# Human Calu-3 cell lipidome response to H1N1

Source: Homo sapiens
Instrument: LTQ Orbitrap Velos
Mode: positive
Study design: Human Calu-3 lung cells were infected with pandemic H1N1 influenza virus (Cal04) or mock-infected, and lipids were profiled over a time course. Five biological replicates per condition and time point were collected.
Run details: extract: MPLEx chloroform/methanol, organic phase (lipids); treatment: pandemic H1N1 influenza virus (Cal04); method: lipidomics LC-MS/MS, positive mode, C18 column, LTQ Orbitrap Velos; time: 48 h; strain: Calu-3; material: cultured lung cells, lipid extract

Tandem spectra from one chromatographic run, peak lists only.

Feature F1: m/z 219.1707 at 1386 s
213.035, 5
203.217, 78
201.197, 18
191.232, 20
177.119, 7
175.017, 19
173.052, 16
163.154, 100
151.093, 31
149.189, 13
145.127, 48
141.035, 9
137.094, 13
135.160, 33
123.077, 20
121.078, 21
101.042, 14
91.037, 5

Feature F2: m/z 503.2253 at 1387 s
503.224, 90
447.163, 21
433.146, 26
403.135, 4
377.086, 100
321.024, 40
147.018, 7
122.069, 16
117.008, 6

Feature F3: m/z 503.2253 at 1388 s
486.408, 6
485.365, 9
447.163, 42
433.140, 100
377.041, 84

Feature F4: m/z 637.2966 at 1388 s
582.239, 43
581.236, 100
526.177, 33
525.173, 99
470.115, 9
469.112, 31
394.085, 16
393.082, 89
338.023, 10
337.020, 78
295.106, 6
239.044, 15
147.115, 20

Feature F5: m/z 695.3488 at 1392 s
686.949, 55
678.529, 25
677.535, 100
665.466, 15
656.927, 35
653.328, 9
651.525, 14
639.219, 7
638.428, 11
637.645, 8
635.343, 7
622.145, 9
610.335, 63
597.524, 10
583.335, 14
580.400, 9
574.131, 12
506.424, 13
505.372, 16
450.516, 8
308.354, 27
184.094, 6

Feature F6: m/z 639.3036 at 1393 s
639.302, 11
583.240, 100
582.237, 21
527.178, 40
526.175, 18
471.116, 5
395.086, 10
394.084, 12
393.081, 7
338.022, 6
337.019, 5

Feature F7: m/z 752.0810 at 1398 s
647.039, 6
525.156, 7
304.259, 5
171.063, 16
143.068, 100
115.074, 51
114.090, 7

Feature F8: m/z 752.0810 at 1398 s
736.400, 6
735.088, 100
725.438, 6
709.469, 9
693.326, 16
659.377, 6
464.478, 4

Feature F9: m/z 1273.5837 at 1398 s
637.349, 100
581.298, 37
525.273, 12

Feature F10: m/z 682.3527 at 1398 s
637.296, 10
581.234, 100
525.171, 55
469.112, 8
393.081, 29
337.018, 15

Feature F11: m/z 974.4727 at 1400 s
955.658, 39
944.126, 83
911.428, 15
889.327, 17
827.818, 54
812.710, 16
756.557, 45
681.008, 32
657.290, 100
656.392, 72
655.755, 36
639.464, 25
638.494, 97
636.835, 84
581.286, 52
556.230, 24
525.147, 28

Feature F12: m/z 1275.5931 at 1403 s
1219.029, 4
639.420, 44
638.290, 100
637.320, 34
583.297, 15
582.331, 22
581.499, 22
527.263, 8
526.144, 6
525.244, 10

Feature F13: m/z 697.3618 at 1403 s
659.282, 4
637.295, 26
582.221, 5
581.234, 100
525.168, 26
393.080, 7

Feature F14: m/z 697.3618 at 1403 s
689.999, 12
681.262, 19
680.638, 6
659.374, 58
654.661, 17
653.517, 27
641.039, 12
639.591, 14
638.122, 6
637.448, 100
582.503, 9
553.513, 21
527.436, 4
500.366, 13
469.461, 5
205.076, 9
191.190, 6

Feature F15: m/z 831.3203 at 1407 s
813.458, 100
804.230, 70
800.663, 55
788.735, 51
746.298, 54
720.358, 60
690.703, 69
662.469, 64
655.560, 71
625.378, 70
613.618, 80
394.998, 69
337.159, 47
195.033, 97
184.089, 18

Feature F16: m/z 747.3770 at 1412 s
738.291, 64
729.107, 41
717.249, 20
687.218, 17
681.098, 27
663.439, 50
659.323, 10
542.187, 5
463.316, 31
445.276, 16
387.226, 14
184.034, 100

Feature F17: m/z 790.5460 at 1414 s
721.764, 7
654.295, 8
638.275, 6
605.536, 12
582.219, 8
581.214, 13
556.802, 5
529.477, 6
526.163, 14
525.154, 9
517.506, 6
469.084, 8
338.149, 5
322.173, 6
319.317, 5
271.018, 5
223.110, 6
185.074, 13
184.070, 100
174.200, 6
133.082, 5
125.094, 5

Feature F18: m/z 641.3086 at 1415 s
641.307, 8
585.245, 100
584.242, 36
529.183, 44
528.181, 30
527.178, 9
526.151, 4
525.150, 6
472.123, 6
397.087, 10
396.088, 12
395.084, 15
341.038, 5
340.026, 9
339.023, 8

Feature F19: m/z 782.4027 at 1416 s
700.217, 10
365.926, 4
349.904, 5
319.000, 5
240.228, 5
184.070, 100
182.938, 5
147.166, 4
146.979, 9
130.967, 5
98.022, 5

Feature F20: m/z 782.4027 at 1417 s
764.526, 16
750.535, 9
738.952, 28
723.615, 100
720.689, 16
700.082, 10
699.469, 26
599.562, 7
572.431, 31
529.966, 16
529.087, 15
483.233, 16
467.477, 11

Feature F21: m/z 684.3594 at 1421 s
639.302, 36
638.294, 4
583.240, 100
582.237, 34
569.393, 12
527.178, 20
526.177, 10
525.163, 4
522.256, 6
429.082, 4
359.023, 22
355.065, 10
341.012, 13
285.006, 6
225.040, 7
221.081, 8
149.042, 8

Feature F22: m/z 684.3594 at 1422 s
668.113, 5
666.612, 31
639.418, 100
638.364, 18
631.262, 6
614.422, 4
584.431, 8
583.556, 10
569.480, 13
539.631, 5
523.416, 19
522.295, 25
494.369, 7
447.500, 6
430.255, 8
429.236, 7
397.382, 6
355.134, 6
335.111, 4

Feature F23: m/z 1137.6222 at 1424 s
1119.863, 100
1105.655, 69
1101.687, 62
1099.809, 28
1094.760, 56
1073.868, 49
1064.378, 52
1051.796, 27
1049.529, 62
1043.927, 11
1024.565, 26
999.467, 6
905.547, 20
900.852, 18
818.714, 29
659.373, 58
423.225, 15
339.229, 57

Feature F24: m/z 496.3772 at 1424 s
479.388, 4
364.013, 9
283.171, 20
239.145, 5
195.120, 6
184.070, 22
177.109, 25
133.084, 100
104.106, 57
97.100, 5

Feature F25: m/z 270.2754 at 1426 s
270.275, 100
229.920, 3
158.152, 24

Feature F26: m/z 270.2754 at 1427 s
253.202, 11
252.214, 17
158.097, 100

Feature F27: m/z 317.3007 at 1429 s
299.264, 48
279.973, 52
276.965, 70
271.200, 100
237.176, 40
206.990, 43
194.851, 42
118.072, 43
109.873, 45
95.083, 43
93.053, 50

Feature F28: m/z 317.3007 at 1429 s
300.231, 11
299.242, 100
285.295, 11
281.097, 10
272.101, 5
271.127, 17
257.018, 14
255.303, 7
247.135, 5
245.127, 9
215.173, 6
214.155, 5
175.119, 7
161.093, 4
149.030, 6
127.124, 5
93.062, 21
75.088, 9

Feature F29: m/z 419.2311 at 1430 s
297.123, 100
221.077, 42
219.073, 5
193.030, 16
117.010, 23

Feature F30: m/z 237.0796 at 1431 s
237.080, 7
195.033, 100
134.977, 11
116.966, 81

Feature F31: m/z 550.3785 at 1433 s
533.300, 11
532.398, 69
184.009, 100

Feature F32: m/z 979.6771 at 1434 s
962.626, 75
961.660, 100
950.297, 55
947.670, 20
944.806, 70
940.053, 33
934.467, 22
926.555, 22
921.493, 29
919.421, 44
906.630, 20
901.348, 31
894.605, 45
850.278, 29
823.881, 23
769.668, 46
716.726, 30
715.454, 34
707.872, 25
668.748, 25
614.193, 21
579.298, 25

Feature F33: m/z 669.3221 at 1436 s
669.321, 43
613.259, 94
557.197, 53
369.177, 100
313.115, 31
283.105, 11
245.090, 7
181.023, 18

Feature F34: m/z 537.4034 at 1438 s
416.031, 73
415.034, 13
375.216, 14
360.023, 27
345.974, 20
344.970, 14
342.010, 13
300.058, 100
299.057, 91
282.047, 84
281.046, 79
223.060, 16
222.081, 10
207.030, 10
193.098, 53
184.071, 67
167.083, 9
167.053, 19
150.041, 13
149.042, 83
117.068, 38
105.032, 11

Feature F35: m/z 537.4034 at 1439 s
537.403, 15
520.985, 10
520.004, 100
504.115, 27
501.314, 8
479.371, 5
477.316, 4
461.257, 4
417.365, 4
282.037, 10
281.077, 9

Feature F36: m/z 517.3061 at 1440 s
508.507, 36
500.464, 63
499.283, 100
490.925, 16
485.448, 17
481.245, 13
474.433, 15
471.459, 18
461.262, 25
458.112, 12
457.316, 60
441.424, 14
430.722, 12
427.359, 12
424.772, 12
403.327, 11
385.279, 11
355.330, 48
354.137, 12
329.132, 12
311.269, 17
262.226, 13

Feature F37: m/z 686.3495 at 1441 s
674.389, 4
669.441, 100
650.446, 5
642.086, 4
628.423, 8
627.738, 6
626.378, 4
571.453, 4
566.205, 7
524.342, 21
459.416, 12
431.145, 36
430.152, 10
429.233, 24
357.188, 6
341.064, 5

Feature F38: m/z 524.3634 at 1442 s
524.364, 18
506.353, 9
184.071, 100
104.106, 45

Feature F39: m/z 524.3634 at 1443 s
506.358, 100
469.128, 13
184.011, 29

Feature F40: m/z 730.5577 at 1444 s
390.030, 5
339.284, 6
330.956, 6
184.071, 26
177.110, 25
133.084, 100
131.068, 5
117.089, 15
111.115, 6
97.100, 7

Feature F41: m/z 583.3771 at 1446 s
527.177, 25
526.175, 6
471.115, 4
395.085, 6
394.084, 5
219.171, 100

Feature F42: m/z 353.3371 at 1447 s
205.192, 4
193.192, 7
191.177, 21
179.177, 4
177.161, 10
165.161, 11
163.146, 8
151.146, 46
149.130, 23
137.131, 41
135.115, 14
127.110, 14
125.131, 10
123.115, 71
121.100, 12
111.115, 37
109.100, 100
107.084, 7
97.100, 38
95.084, 41

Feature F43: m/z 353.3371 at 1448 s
335.252, 57
317.244, 77
309.161, 20
293.263, 14
291.176, 22
275.272, 27
247.243, 16
233.176, 24
207.191, 24
193.065, 93
191.199, 47
179.209, 29
165.126, 43
151.034, 100
149.063, 16
137.033, 34
127.053, 19
125.091, 19
123.088, 67
111.110, 23
109.020, 54
95.035, 17

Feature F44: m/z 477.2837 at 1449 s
468.813, 17
461.151, 5
460.419, 55
459.427, 100
449.853, 15
445.147, 6
431.332, 10
421.300, 22
419.267, 10
417.235, 12
416.265, 5
404.395, 6
397.315, 5
396.078, 6
389.276, 6
378.281, 7
373.172, 38
357.276, 16
351.193, 4
336.087, 8
297.222, 5
293.276, 8

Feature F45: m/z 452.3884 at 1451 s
435.360, 5
434.296, 18
378.271, 10
298.306, 41
280.296, 100
258.275, 8
239.145, 19
195.119, 4
177.110, 8
155.008, 4
133.084, 46

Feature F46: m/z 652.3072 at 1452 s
652.306, 11
635.279, 100
579.218, 5
511.390, 10
185.074, 11
184.070, 73
157.084, 6
133.084, 11

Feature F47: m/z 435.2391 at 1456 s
435.239, 5
379.177, 100
323.115, 11
98.983, 15

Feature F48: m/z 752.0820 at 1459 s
647.039, 7
184.071, 19
171.063, 24
143.068, 100
125.058, 5
115.074, 52

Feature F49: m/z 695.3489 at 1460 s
690.063, 8
635.283, 31
610.309, 29
552.296, 8
516.850, 7
476.999, 6
307.985, 5
307.971, 6
301.173, 7
294.947, 17
291.925, 6
184.071, 100
133.084, 11

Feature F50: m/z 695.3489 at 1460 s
678.417, 71
677.520, 75
676.805, 58
664.557, 27
652.366, 27
651.494, 23
649.573, 29
639.381, 44
637.416, 46
636.521, 25
635.455, 100
619.211, 17
610.414, 50
609.736, 19
597.555, 39
546.624, 22
510.551, 20
494.801, 22
377.865, 16
294.935, 22
185.092, 18
184.066, 40

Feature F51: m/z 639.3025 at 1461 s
639.302, 15
583.239, 100
582.237, 23
527.178, 33
526.175, 16
395.085, 8
394.084, 9
393.080, 4

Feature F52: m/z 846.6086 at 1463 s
829.694, 8
828.693, 11
759.560, 11
661.591, 100
639.563, 8

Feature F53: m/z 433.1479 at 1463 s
433.147, 36
377.087, 11
322.911, 5
320.915, 7
244.994, 7
212.943, 4
210.947, 36
208.950, 30
98.983, 100

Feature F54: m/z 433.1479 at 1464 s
377.089, 100
322.895, 39
320.870, 49
318.915, 6
210.927, 6

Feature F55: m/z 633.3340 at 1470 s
616.475, 24
615.383, 100
601.087, 32
597.458, 29
590.361, 20
577.347, 18
573.481, 43
572.867, 39
556.596, 32
548.268, 43
521.439, 26
498.390, 17
497.254, 19
433.265, 31
415.204, 30
349.403, 19
343.384, 17
340.992, 27
332.052, 23
315.176, 28
265.237, 27
253.295, 18

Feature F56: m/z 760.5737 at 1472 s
743.436, 14
742.440, 7
725.504, 6
575.644, 11
547.415, 6
505.215, 5
504.279, 5
184.014, 100

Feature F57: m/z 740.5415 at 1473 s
723.554, 100
722.491, 13
681.562, 10
309.290, 33

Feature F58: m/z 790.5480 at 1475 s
772.470, 13
732.406, 8
731.509, 8
705.668, 6
605.625, 100

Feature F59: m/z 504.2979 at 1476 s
504.297, 6
461.257, 100
443.247, 14
341.300, 11

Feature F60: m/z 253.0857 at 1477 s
239.915, 7
235.199, 9
235.164, 6
235.125, 4
229.920, 32
211.026, 10
207.207, 6
195.033, 40
193.000, 17
168.981, 100
150.972, 4
150.953, 13
132.961, 13
126.935, 10
123.114, 5
116.966, 34
109.100, 10
108.925, 42
95.084, 9

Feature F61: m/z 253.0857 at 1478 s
235.148, 89
217.146, 12
211.087, 76
207.150, 10
197.187, 10
196.088, 4
195.087, 100
192.987, 43
177.105, 7
174.983, 4
169.049, 10

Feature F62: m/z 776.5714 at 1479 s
759.517, 26
758.334, 24
749.059, 20
741.672, 9
716.736, 9
716.121, 7
693.900, 8
691.438, 11
690.469, 8
689.527, 10
675.248, 7
656.570, 10
620.583, 9
607.220, 7
602.473, 8
597.332, 10
591.582, 100
590.479, 10
588.427, 14
540.502, 9
185.022, 9
184.032, 25

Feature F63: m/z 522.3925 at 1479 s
463.202, 22
462.203, 13
461.184, 5
265.996, 35
264.994, 9
224.976, 5
223.975, 7
211.091, 10
210.107, 4
184.070, 80
104.106, 100
